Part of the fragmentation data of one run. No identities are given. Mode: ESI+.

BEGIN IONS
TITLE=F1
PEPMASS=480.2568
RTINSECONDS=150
181.0970 6
209.0894 7
237.1375 4
255.1453 12
272.1738 5
310.1772 5
337.1980 7
348.1645 10
383.2027 7
389.9125 5
421.2084 10
463.2263 5
475.7171 4
480.2557 100
END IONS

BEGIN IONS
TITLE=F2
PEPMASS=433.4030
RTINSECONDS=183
209.0925 14
210.0945 3
223.1182 6
226.1168 5
240.1460 8
251.1134 18
268.1402 17
269.1255 5
286.1510 100
287.1528 18
291.1347 3
305.1596 13
374.1706 4
END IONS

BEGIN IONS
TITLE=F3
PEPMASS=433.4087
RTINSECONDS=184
166.0862 3
181.0972 4
206.0910 3
209.0921 12
223.1181 3
226.1192 4
240.1453 8
251.1131 10
268.1403 13
269.1237 7
269.1423 3
286.1507 100
287.1529 14
305.1593 12
END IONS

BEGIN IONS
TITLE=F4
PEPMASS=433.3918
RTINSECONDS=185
166.0865 5
181.0971 7
206.0931 3
208.1084 3
209.0927 12
223.1181 3
226.1187 4
240.1459 8
241.1324 4
244.1283 6
251.1147 13
252.1178 4
268.1402 15
269.1237 10
286.1509 100
287.1531 11
305.1589 10
324.1797 5
373.1877 3
374.1683 6
END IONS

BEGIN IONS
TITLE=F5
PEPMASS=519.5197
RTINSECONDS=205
171.1140 3
197.1287 32
198.1346 4
225.1224 6
232.1337 4
243.1336 62
244.1377 10
249.1596 19
250.1608 5
277.1543 100
278.1581 18
310.1761 8
377.2074 4
407.2289 5
485.2556 4
END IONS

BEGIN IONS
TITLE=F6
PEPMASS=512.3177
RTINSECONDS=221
175.1191 8
213.1232 10
271.1758 12
292.1983 5
332.1891 6
341.1913 6
359.6970 6
372.7222 5
379.2186 16
434.9023 15
472.2774 6
483.2339 6
496.2585 7
512.3179 100
END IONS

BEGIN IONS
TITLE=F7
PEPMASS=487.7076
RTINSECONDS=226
166.0865 8
199.1804 3
201.1238 3
211.1443 100
212.1472 11
231.1124 20
232.1154 4
277.1170 29
278.1199 5
485.3135 4
END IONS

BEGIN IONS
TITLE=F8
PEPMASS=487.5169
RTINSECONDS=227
166.0874 6
211.1441 100
212.1480 10
231.1125 21
232.1156 4
277.1174 30
278.1206 5
END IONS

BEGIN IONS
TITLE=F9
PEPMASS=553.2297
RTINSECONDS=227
166.0866 20
167.0900 4
211.1446 4
231.1130 52
232.1166 5
249.1576 4
259.1076 7
277.1187 100
277.1541 24
278.1215 16
278.1568 4
279.1214 4
END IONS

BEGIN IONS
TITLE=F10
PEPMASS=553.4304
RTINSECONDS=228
166.0871 19
231.1129 50
232.1146 6
249.1589 9
259.1076 6
277.1183 100
277.1545 65
278.1209 14
278.1569 9
END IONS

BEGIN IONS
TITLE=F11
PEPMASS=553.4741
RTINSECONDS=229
166.0867 19
201.1241 3
204.1389 4
211.1439 14
231.1135 39
232.1153 9
249.1590 17
259.1088 8
277.1177 100
277.1547 100
278.1220 11
278.1563 29
279.1228 6
279.1621 3
417.2604 4
487.7569 3
503.2659 3
514.2803 4
551.2942 4
END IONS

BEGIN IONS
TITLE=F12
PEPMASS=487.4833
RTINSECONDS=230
166.0869 5
211.1443 100
212.1472 16
231.1129 13
249.1596 8
277.1178 25
277.1542 32
278.1216 4
278.1567 5
320.1609 3
END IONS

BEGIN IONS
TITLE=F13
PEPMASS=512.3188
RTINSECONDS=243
175.1197 6
213.1257 10
245.1281 14
267.1095 29
271.1753 20
272.1791 7
417.1754 6
502.2734 6
512.3182 100
END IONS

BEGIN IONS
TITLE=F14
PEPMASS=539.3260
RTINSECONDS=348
169.1341 41
170.1365 8
183.1118 11
197.1289 72
198.1314 12
211.1082 12
213.1604 3
217.1351 3
225.1232 8
231.1706 18
232.1739 8
234.1265 5
308.1600 65
309.1641 12
310.2139 5
328.2223 100
329.2242 19
346.1379 4
379.2327 20
380.2355 4
407.2289 7
END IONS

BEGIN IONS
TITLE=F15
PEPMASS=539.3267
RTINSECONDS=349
169.1341 29
183.1131 8
197.1285 56
198.1314 6
211.1083 5
225.1241 5
226.1268 3
228.1334 6
231.1701 20
234.1223 4
308.1597 58
309.1625 10
310.2115 3
313.1538 5
328.2228 100
329.2249 20
330.2292 4
346.1368 3
379.2333 16
407.2268 12
408.2302 3
501.2252 5
501.5570 6
501.8911 4
502.2139 3
502.8816 3
506.2233 3
END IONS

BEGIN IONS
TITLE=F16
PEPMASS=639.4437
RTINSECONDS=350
169.1339 12
170.1389 3
185.1656 7
197.1291 58
198.1309 5
199.1436 5
213.1611 10
231.1712 22
232.1712 5
247.1454 3
296.1963 52
297.2002 13
310.2117 12
313.1571 3
314.2051 4
328.2232 4
330.2364 5
331.2404 4
381.2870 4
409.2807 13
410.2841 4
427.2907 100
428.2937 42
429.2917 5
480.3542 5
508.3493 12
526.3547 5
639.4346 3
END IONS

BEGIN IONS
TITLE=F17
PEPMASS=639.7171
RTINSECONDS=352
169.1340 19
185.1631 10
197.1285 44
198.1320 6
199.1413 5
213.1601 15
229.1177 6
231.1694 14
232.1736 6
249.0981 11
296.1951 59
297.1997 10
310.2114 15
314.2057 5
381.2843 6
409.2776 17
427.2906 100
428.2939 42
429.2928 6
508.3461 8
509.3515 6
510.3105 6
END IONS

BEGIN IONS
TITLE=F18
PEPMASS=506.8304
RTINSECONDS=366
185.0921 24
189.0871 100
198.1110 41
212.1025 77
212.1389 51
214.1559 29
215.9974 90
217.0828 65
217.9941 61
229.1202 23
230.1122 47
235.1074 81
243.9924 45
245.1862 27
245.9892 39
262.0029 29
263.1021 65
264.0023 24
280.1642 27
282.1073 21
283.9860 31
284.1231 31
285.9866 23
286.1024 48
299.1321 28
312.1163 28
317.1445 58
330.1254 37
353.2156 23
358.2082 22
398.2404 37
425.2873 53
426.2881 22
427.2251 32
428.2153 24
445.2389 49
END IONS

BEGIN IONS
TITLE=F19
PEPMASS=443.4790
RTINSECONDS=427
187.1078 100
199.0701 10
201.1232 10
211.1434 10
219.1487 35
227.0673 18
233.1650 14
247.1423 27
248.1476 12
261.1616 18
262.1647 10
294.1451 12
295.1390 12
300.1906 16
312.1548 63
340.1491 34
341.1521 20
360.2266 15
441.2104 13
END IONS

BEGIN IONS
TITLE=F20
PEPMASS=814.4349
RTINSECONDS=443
229.1539 6
312.1527 8
316.1869 6
340.1504 16
341.1566 12
441.2152 6
459.2236 18
460.2275 11
487.2166 100
488.2197 34
489.2233 11
558.2876 20
586.2850 80
587.2861 23
588.2904 13
671.3658 6
699.3679 17
700.3677 9
810.4203 6
END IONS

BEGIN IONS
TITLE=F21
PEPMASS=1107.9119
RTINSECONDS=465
161.0791 4
161.1174 9
227.0900 4
239.0931 7
245.1010 5
253.1059 24
253.1418 5
257.1015 6
271.1174 51
272.1206 8
285.1325 3
289.1277 17
290.1275 5
303.1442 9
307.1381 25
307.1739 3
308.1457 4
321.1540 100
321.1895 25
322.1574 17
322.1949 5
323.1575 3
399.1646 5
413.1825 3
417.1755 5
431.1899 10
432.1941 6
449.1980 6
467.2097 8
481.2634 3
627.2818 3
END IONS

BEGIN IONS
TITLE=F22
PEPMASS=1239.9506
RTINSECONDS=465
225.0763 5
239.0918 4
243.0867 4
245.1009 6
253.1061 16
253.1436 3
257.1014 10
261.0957 4
271.1172 38
272.1215 7
275.1121 7
285.1319 4
289.1272 14
290.1308 3
293.1217 6
303.1443 6
307.1381 28
308.1415 4
321.1539 100
321.1896 36
322.1565 16
322.1929 6
399.1627 3
403.1584 3
417.1742 4
431.1896 10
439.1803 21
440.1831 5
449.2025 3
453.1949 5
467.2115 14
467.2462 4
481.2260 6
481.2607 5
599.2534 4
627.2827 3
END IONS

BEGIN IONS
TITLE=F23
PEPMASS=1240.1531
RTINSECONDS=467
161.1176 4
239.0920 3
243.0866 5
245.1016 6
253.1066 13
257.1018 9
271.1176 41
272.1207 6
275.1112 9
289.1274 13
293.1229 6
303.1441 6
307.1382 26
307.1747 4
308.1405 4
321.1544 100
321.1905 35
322.1575 17
322.1933 5
399.1649 4
403.1582 4
417.1743 4
431.1897 11
439.1805 21
440.1830 6
449.2001 4
453.1941 3
467.2110 16
467.2459 3
468.2158 3
481.2272 7
481.2632 6
599.2514 5
627.2842 4
END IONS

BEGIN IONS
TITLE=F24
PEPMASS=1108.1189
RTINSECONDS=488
161.0807 8
161.1174 11
217.1048 4
221.0810 3
239.0905 7
245.1030 9
253.1065 21
253.1454 4
254.1103 5
257.1010 8
259.1191 3
271.1171 72
272.1217 11
285.1312 5
289.1275 25
303.1438 8
303.1846 4
307.1379 36
307.1772 4
308.1415 6
321.1539 100
321.1898 33
322.1565 15
322.1930 8
323.1573 5
399.1623 4
417.1721 4
431.1919 9
435.1955 4
467.2094 5
468.2137 5
481.2275 4
481.2615 3
627.2866 4
869.3765 5
END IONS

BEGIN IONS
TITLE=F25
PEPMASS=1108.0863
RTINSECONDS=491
161.0819 4
161.1182 8
239.0921 5
245.1020 5
253.1070 27
253.1433 6
254.1098 4
257.1012 8
258.1047 3
271.1179 54
272.1202 12
285.1328 6
289.1276 18
303.1441 6
307.1384 31
307.1730 5
308.1418 6
321.1536 100
321.1902 33
322.1564 21
322.1931 9
323.1594 4
381.1538 3
399.1625 6
431.1896 8
432.1952 3
435.1925 3
449.1996 4
467.2115 9
468.2123 6
481.2258 5
END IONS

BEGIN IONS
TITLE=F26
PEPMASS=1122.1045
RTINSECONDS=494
161.1176 9
253.1072 4
253.1433 3
271.1171 22
272.1214 4
285.1334 4
289.1266 7
303.1440 4
321.1541 100
321.1893 33
322.1572 18
322.1958 4
413.1806 3
481.2263 6
481.2622 5
869.3815 13
870.3867 9
END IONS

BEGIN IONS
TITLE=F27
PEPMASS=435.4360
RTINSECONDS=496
159.0914 37
170.0622 61
199.0858 29
207.1167 36
221.0544 29
221.0992 31
227.0826 63
235.1104 48
245.0954 58
246.0974 34
250.1195 41
252.1406 34
262.1222 77
263.0643 34
263.1047 100
280.1305 49
328.1295 28
345.1544 69
399.1911 49
401.1494 39
426.1882 35
426.6860 28
END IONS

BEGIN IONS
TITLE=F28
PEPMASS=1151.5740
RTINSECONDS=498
171.1378 21
177.0762 15
189.1468 8
253.1033 7
257.1004 6
271.1179 19
307.1396 8
321.1540 40
322.1583 8
323.1353 23
324.1361 7
337.1472 14
347.2070 11
349.2223 9
350.2219 6
365.2155 13
431.1937 8
435.1956 12
435.6951 11
436.1984 7
471.1602 8
471.6569 8
472.1619 7
473.1631 5
690.3784 6
820.9815 7
869.3824 100
870.3846 34
871.3881 18
887.3930 12
888.3939 11
913.8522 6
914.3488 6
END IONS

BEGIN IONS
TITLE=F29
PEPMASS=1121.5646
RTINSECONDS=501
171.1392 4
189.1467 7
239.0911 4
253.1069 7
257.1044 5
271.1158 13
272.1202 4
289.1320 7
293.1253 4
307.1385 10
321.1528 9
349.2215 7
426.1854 5
431.1987 4
435.1964 34
435.6987 19
436.1959 4
453.1941 8
463.1732 4
471.1584 4
850.3120 5
867.5929 5
869.3839 100
870.3856 60
871.3886 20
915.8528 7
END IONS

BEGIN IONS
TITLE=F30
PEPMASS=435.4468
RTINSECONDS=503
159.0925 77
170.0604 52
176.1044 33
187.0864 41
195.0391 56
199.0867 45
207.1160 43
227.0807 54
230.1291 59
233.0573 36
235.1099 82
245.0536 59
245.0957 95
252.1392 45
258.1263 45
259.0688 33
262.1203 61
263.1085 100
264.1105 57
280.1335 46
295.1246 48
328.1292 44
345.1534 71
401.1462 46
427.1956 34
END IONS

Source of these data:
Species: Sorangium cellulosum
Acquired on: maXis 4G
Study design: Method development for SPL-MS2, a data acquisition approach for LC-MS2 of myxobacterial extracts, compared with standard auto-MS2. Two Sorangium cellulosum strains were grown in several media, and extracts pooled from three biological replicates were measured in technical triplicate, together with medium blanks.
Medium: M medium
Method: SPL-MS2
Extract: culture extract
Strain: So ce38
Study: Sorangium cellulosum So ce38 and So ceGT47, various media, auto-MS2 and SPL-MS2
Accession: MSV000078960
